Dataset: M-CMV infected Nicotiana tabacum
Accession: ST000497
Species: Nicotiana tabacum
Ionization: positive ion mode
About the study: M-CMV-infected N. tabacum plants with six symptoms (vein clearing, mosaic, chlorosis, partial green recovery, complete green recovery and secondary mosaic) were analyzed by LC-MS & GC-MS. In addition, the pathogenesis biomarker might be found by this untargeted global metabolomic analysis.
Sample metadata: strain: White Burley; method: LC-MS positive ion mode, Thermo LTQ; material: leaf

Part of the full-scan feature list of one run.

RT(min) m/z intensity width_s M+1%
4.72 518.2 1.5e4 9 -
4.72 376.2 1.4e4 3 -
4.72 140.1 1.4e4 8 -
4.72 664.1 1.2e4 3 -
4.72 830.3 1.1e4 4 -
4.73 124.0 4.3e4 10 -
4.73 338.2 3.3e4 3 -
4.73 129.0 2.3e4 11 -
4.73 114.1 2.0e4 8 -
4.73 240.1 1.9e4 4 -
4.73 436.3 1.8e4 4 -
4.73 241.2 1.7e4 5 -
4.73 975.6 1.3e4 2 -
4.73 538.1 1.3e4 4 -
4.73 321.2 1.2e4 3 -
4.73 339.4 5.8e4 2 -
4.73 234.1 5.2e4 6 -
4.73 910.8 3.7e4 4 24
4.73 239.2 3.4e4 3 -
4.73 343.3 2.1e4 4 -
4.73 540.1 1.8e4 5 -
4.73 245.1 1.7e4 7 -
4.73 545.5 1.7e4 4 -
4.73 543.5 1.6e4 4 34
4.73 128.0 1.3e4 6 -
4.73 541.1 1.3e4 6 -
4.73 477.3 1.3e4 5 -
4.73 297.1 1.2e4 10 -
4.73 498.5 1.1e4 6 -
4.73 126.0 1.1e4 8 -
4.74 116.0 5.7e4 10 -
4.74 98.8 3.1e4 98 -
4.74 309.3 3.1e4 7 -
4.74 316.3 2.4e4 2 -
4.74 152.1 2.3e4 12 -
4.74 148.0 2.1e4 10 -
4.74 687.5 2.0e4 2 -
4.74 317.2 1.9e4 2 -
4.74 120.0 1.3e4 10 -
4.74 904.3 1.3e4 5 -
4.74 907.7 1.2e4 4 -
4.74 689.3 1.2e4 4 48
4.74 250.2 1.1e4 11 -
4.75 160.2 2.1e4 7 -
4.75 437.3 1.3e4 6 -
4.75 465.2 1.1e4 2 -
4.76 804.8 4.3e4 3 -
4.76 213.1 3.9e4 2 -
4.76 389.4 3.8e4 2 -
4.76 476.3 2.4e4 4 -
4.76 230.2 2.3e4 3 -
4.76 419.0 2.0e4 2 -
4.76 849.6 1.8e4 2 -
4.76 821.4 1.5e4 4 -
4.76 885.7 1.5e4 5 -
4.76 820.8 1.4e4 3 -
4.76 448.4 1.4e4 3 -
4.76 243.2 1.3e4 5 -
4.76 636.7 1.2e4 3 -
4.76 881.2 1.2e4 5 -
4.76 360.4 1.1e4 11 -
4.76 439.6 1.1e4 2 -
4.76 457.3 1.1e4 6 -
4.77 442.1 5.0e4 2 21
4.77 447.4 2.6e4 2 -
4.77 700.5 1.1e4 6 -
4.77 386.3 1.1e4 6 -
4.77 878.6 1.1e4 6 -
4.77 701.6 1.1e4 3 43
4.77 547.6 1.0e4 1 -
4.77 884.8 1.0e4 3 -
4.78 474.2 4.7e4 2 -
4.78 566.5 2.6e4 2 -
4.78 179.3 2.5e4 6 -
4.78 567.6 2.4e4 2 52
4.78 791.4 2.3e4 2 -
4.78 386.0 1.9e4 3 -
4.78 387.2 1.3e4 4 -
4.78 817.8 1.3e4 3 -
4.78 859.6 1.3e4 5 76
4.78 177.1 1.2e4 7 -
4.78 294.4 1.2e4 4 -
4.78 536.3 1.1e4 6 -
4.78 565.4 1.0e4 3 -
4.79 94.1 4.0e4 91 -
4.79 789.3 2.2e4 3 -
4.79 691.6 1.8e4 8 53
4.79 825.4 1.3e4 2 -
4.79 886.8 1.1e4 6 -
4.79 427.4 5.4e4 2 32
4.79 359.4 2.5e4 4 -
4.79 686.2 2.1e4 3 59
4.79 529.6 1.9e4 3 47
4.79 669.2 1.7e4 2 -
4.79 929.9 1.6e4 3 -
4.79 488.6 1.1e4 3 -
4.80 822.5 3.2e4 2 -
4.80 416.1 2.3e4 3 -
4.80 897.2 1.3e4 1 -
4.80 535.9 1.2e4 3 -
